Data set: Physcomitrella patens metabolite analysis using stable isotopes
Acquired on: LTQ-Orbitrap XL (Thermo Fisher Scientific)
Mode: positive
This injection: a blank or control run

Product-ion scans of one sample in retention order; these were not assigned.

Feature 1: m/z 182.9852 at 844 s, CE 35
(139.1154,4.6) | (142.0138,100.0)

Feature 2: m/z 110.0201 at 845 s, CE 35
(89.7071,100.0) | (98.3960,28.2)

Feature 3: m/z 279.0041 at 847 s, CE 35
(149.1288,15.4) | (167.1485,6.1) | (193.1017,5.0) | (201.1642,4.8) | (204.7851,35.6) | (206.9485,4.9) | (221.1707,7.2) | (235.0449,5.3) | (237.2388,16.7) | (237.9640,100.0) | (255.7711,11.5) | (260.8435,27.3) | (263.1809,3.9) | (263.9395,5.3)

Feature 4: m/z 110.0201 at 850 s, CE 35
(90.9243,33.5) | (105.0070,100.0) | (108.1320,54.4)

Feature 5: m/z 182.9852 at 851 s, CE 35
(139.0311,4.5) | (142.0000,100.0)

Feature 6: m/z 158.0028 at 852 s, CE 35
(107.1310,29.4) | (117.0485,100.0)

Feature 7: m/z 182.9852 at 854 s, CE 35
(139.0301,4.5) | (141.9764,100.0)

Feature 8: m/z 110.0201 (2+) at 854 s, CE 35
(89.6190,100.0) | (98.4814,34.7)

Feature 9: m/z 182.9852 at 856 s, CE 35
(139.1040,4.4) | (141.9876,100.0)

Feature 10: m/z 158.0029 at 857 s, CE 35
(107.0429,30.6) | (117.0624,100.0)

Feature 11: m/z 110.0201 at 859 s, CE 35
(89.5902,100.0) | (98.3346,38.5)

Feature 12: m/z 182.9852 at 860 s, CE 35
(139.0238,4.8) | (141.9751,100.0)

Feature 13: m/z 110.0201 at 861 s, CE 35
(69.0967,100.0) | (81.0710,22.6) | (102.8761,84.4) | (104.9192,78.5)

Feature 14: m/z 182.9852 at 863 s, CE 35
(139.0367,4.5) | (141.9974,100.0)

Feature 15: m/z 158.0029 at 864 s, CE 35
(107.0667,31.5) | (117.0203,100.0)

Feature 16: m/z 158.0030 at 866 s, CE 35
(107.0681,29.8) | (117.0398,100.0)

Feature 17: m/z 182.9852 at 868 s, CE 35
(139.0463,4.5) | (141.9758,100.0) | (159.8768,2.0)

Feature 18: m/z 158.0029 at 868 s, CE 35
(107.0733,29.3) | (117.0167,100.0)

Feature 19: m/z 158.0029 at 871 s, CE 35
(107.0360,28.6) | (117.0455,100.0)

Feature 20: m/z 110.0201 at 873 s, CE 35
(89.6302,100.0) | (97.9271,3.7) | (98.5352,25.0)

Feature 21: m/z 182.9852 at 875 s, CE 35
(139.0101,5.0) | (141.9923,100.0) | (159.8340,2.1)

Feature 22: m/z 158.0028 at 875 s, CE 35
(107.0454,30.8) | (117.0512,100.0)

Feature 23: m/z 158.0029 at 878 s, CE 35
(107.0438,32.8) | (117.0640,100.0)

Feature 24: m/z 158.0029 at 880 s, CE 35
(107.0625,31.7) | (117.0104,100.0)

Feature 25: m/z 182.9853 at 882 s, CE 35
(139.1893,4.3) | (142.0039,100.0)

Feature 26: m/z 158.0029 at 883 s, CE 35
(107.0390,32.2) | (117.0503,100.0)

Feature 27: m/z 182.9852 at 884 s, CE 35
(139.1276,4.8) | (142.0032,100.0)

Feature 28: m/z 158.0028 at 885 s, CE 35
(107.0099,33.1) | (117.0472,100.0)

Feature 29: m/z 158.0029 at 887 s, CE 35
(107.0295,32.0) | (117.0426,100.0)

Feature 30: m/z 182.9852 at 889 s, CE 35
(139.1070,4.9) | (142.0094,100.0)

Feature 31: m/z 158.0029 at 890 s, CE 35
(107.0227,31.0) | (117.0397,100.0)

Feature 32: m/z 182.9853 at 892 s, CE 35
(139.1084,5.1) | (141.9970,100.0)

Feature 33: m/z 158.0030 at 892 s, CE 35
(107.0853,32.6) | (117.0028,100.0)

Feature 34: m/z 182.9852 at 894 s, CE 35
(139.0876,5.1) | (141.9949,100.0)

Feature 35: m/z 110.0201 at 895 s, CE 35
(89.5674,100.0) | (98.4060,35.6)

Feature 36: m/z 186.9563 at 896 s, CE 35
(97.0798,17.7) | (115.0358,28.7) | (125.0230,24.4) | (129.0688,8.4) | (142.1188,2.8) | (143.1185,20.4) | (146.0072,100.0) | (163.9828,10.7)

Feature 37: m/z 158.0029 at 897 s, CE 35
(107.0406,30.9) | (117.0595,100.0)

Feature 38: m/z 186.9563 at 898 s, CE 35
(97.0298,16.9) | (115.0034,30.9) | (125.0166,24.6) | (128.9579,9.4) | (142.9614,24.3) | (145.9314,100.0) | (163.9074,9.8)

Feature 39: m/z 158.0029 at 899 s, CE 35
(107.0798,30.0) | (117.0205,100.0)

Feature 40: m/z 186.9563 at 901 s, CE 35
(97.0436,16.4) | (114.9799,31.8) | (124.9866,24.6) | (129.0253,9.0) | (142.9369,23.4) | (145.9884,100.0) | (163.9588,10.3)

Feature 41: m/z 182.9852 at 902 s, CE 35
(139.0494,4.4) | (142.0078,100.0)

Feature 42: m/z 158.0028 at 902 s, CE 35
(107.0520,30.6) | (117.0331,100.0)

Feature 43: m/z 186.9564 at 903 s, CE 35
(97.0623,16.3) | (115.0313,29.8) | (125.0088,22.7) | (129.0257,9.4) | (143.0199,20.5) | (145.9677,100.0) | (163.9806,10.7)

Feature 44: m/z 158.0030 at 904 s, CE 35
(107.0534,33.5) | (117.0246,100.0)

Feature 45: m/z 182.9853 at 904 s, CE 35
(139.0986,4.9) | (142.0139,100.0)

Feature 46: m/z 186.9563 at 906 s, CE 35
(88.0884,2.3) | (97.0364,17.1) | (115.0047,30.3) | (124.9610,24.0) | (129.0145,9.6) | (142.1268,2.8) | (143.1226,23.4) | (146.0052,100.0) | (163.9751,10.1)

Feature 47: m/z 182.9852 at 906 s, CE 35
(139.1317,5.0) | (141.9781,100.0)

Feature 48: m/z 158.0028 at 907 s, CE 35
(107.0591,29.1) | (117.0312,100.0)

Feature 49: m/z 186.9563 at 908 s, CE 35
(97.0281,17.9) | (115.0194,29.4) | (125.0652,23.7) | (128.9986,8.3) | (143.0880,24.2) | (145.9598,100.0) | (163.8593,9.6)

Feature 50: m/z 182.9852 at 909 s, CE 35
(139.0147,4.5) | (141.9722,100.0)

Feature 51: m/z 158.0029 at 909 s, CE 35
(107.1366,29.3) | (117.0238,100.0)

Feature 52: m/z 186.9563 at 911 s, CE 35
(97.0717,16.3) | (115.0041,28.3) | (125.0233,23.8) | (128.9745,9.1) | (142.1818,2.0) | (143.0104,20.9) | (145.9606,100.0) | (163.9725,10.7)

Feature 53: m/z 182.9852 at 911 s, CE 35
(139.0799,6.1) | (141.9762,100.0)

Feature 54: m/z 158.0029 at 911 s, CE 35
(107.0418,31.0) | (117.0288,100.0)

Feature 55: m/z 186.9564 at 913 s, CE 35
(97.0401,16.8) | (115.0703,30.3) | (124.9824,22.7) | (129.0655,9.7) | (142.1735,2.6) | (143.0703,22.2) | (145.9675,100.0) | (163.8836,9.3)

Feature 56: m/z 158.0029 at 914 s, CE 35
(107.0504,32.6) | (116.9930,100.0)

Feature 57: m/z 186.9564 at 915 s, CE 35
(97.0811,17.0) | (114.9868,29.2) | (125.0295,25.3) | (129.0793,9.2) | (142.1606,2.1) | (143.0107,22.3) | (145.9629,100.0) | (163.9807,11.1)

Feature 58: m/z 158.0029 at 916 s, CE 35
(107.0394,30.8) | (114.1031,2.1) | (117.0403,100.0)

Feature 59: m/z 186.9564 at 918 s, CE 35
(97.0362,17.2) | (115.0225,29.8) | (125.0169,22.8) | (129.1005,9.0) | (143.0739,20.6) | (145.9627,100.0) | (163.9754,9.1)

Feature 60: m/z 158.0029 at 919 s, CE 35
(107.0454,32.0) | (117.0431,100.0)

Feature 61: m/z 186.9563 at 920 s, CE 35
(97.0619,16.7) | (115.0098,29.1) | (125.1202,24.4) | (129.0833,8.9) | (143.1011,20.4) | (145.9783,100.0) | (163.8981,10.2)

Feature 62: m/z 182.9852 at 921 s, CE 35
(139.0365,5.5) | (142.0016,100.0)

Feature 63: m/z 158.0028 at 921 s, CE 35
(107.0819,28.3) | (117.0414,100.0)

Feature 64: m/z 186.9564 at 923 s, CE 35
(97.0768,17.7) | (115.0613,30.5) | (125.0195,23.9) | (129.0506,9.8) | (136.0249,2.1) | (142.1608,2.1) | (143.0036,22.7) | (145.9579,100.0) | (163.9201,10.2)

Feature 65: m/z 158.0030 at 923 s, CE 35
(107.0584,31.4) | (117.0111,100.0)

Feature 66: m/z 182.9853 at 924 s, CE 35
(139.0796,5.1) | (141.9904,100.0) | (165.2115,2.1)

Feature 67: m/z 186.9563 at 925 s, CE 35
(97.0557,17.2) | (115.0364,30.0) | (124.9938,24.9) | (129.0231,9.0) | (136.0585,2.1) | (142.1666,2.3) | (143.0139,20.4) | (145.9922,100.0) | (164.0196,10.4)

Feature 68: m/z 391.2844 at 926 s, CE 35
(149.0776,100.0) | (167.0038,22.9) | (260.0988,3.0) | (278.3178,7.3) | (278.9821,22.6)

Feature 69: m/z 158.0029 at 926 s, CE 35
(107.0348,30.2) | (117.0284,100.0)

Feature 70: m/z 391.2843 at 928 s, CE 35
(149.0698,100.0) | (167.1143,22.6) | (259.8268,5.8) | (260.7894,4.0) | (278.8220,26.6)

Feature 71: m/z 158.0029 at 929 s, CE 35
(107.0564,30.2) | (117.0371,100.0)

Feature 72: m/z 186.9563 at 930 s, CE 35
(97.0345,17.0) | (115.0234,28.9) | (124.9871,24.4) | (129.0384,8.9) | (142.1280,2.0) | (143.0307,20.5) | (146.0124,100.0) | (163.9697,9.9)

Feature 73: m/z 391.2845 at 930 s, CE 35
(149.0683,100.0) | (167.0951,23.0) | (278.9792,29.1)

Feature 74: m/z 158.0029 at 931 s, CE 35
(107.0670,31.2) | (117.0527,100.0)

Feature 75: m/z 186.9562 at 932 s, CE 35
(97.0441,17.1) | (115.0148,31.3) | (124.9806,25.3) | (129.0730,9.5) | (143.1676,18.9) | (145.9816,100.0) | (163.8905,10.2)

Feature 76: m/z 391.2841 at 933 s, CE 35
(149.0743,100.0) | (167.0160,22.8) | (279.0925,20.8)

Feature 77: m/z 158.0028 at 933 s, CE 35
(107.0631,30.2) | (117.0264,100.0)

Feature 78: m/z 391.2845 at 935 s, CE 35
(149.0582,100.0) | (166.9791,21.6) | (260.1891,6.5) | (278.2133,3.1) | (279.0274,28.9)

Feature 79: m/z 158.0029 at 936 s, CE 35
(107.0587,30.0) | (117.0509,100.0)

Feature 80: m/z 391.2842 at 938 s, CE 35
(149.0293,100.0) | (167.1071,23.6) | (259.8588,6.2) | (278.2439,5.1) | (278.8788,28.1)

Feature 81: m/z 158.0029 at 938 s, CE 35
(107.0360,31.5) | (117.0678,100.0)

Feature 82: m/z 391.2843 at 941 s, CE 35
(149.0614,100.0) | (167.0766,22.6) | (259.8621,4.4) | (278.9062,26.3)

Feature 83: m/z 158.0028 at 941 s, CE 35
(107.0449,32.4) | (117.0572,100.0)

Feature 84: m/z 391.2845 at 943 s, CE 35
(149.0742,100.0) | (167.0765,23.2) | (259.7692,2.7) | (279.0764,22.1) | (372.9312,2.0)

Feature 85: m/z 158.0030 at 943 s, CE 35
(107.0715,30.1) | (117.0338,100.0)

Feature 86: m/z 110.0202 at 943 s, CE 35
(89.6052,100.0) | (98.4052,37.5)

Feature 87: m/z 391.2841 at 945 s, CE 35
(149.0934,100.0) | (167.1121,23.9) | (259.7728,4.7) | (279.0593,25.7)

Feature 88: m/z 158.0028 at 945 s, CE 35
(117.0416,100.0)

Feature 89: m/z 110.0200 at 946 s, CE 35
(89.6012,100.0) | (98.3627,34.3)

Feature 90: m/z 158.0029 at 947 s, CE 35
(107.0299,31.1) | (117.0536,100.0)

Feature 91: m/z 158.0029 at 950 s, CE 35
(107.0569,31.5) | (117.0397,100.0)
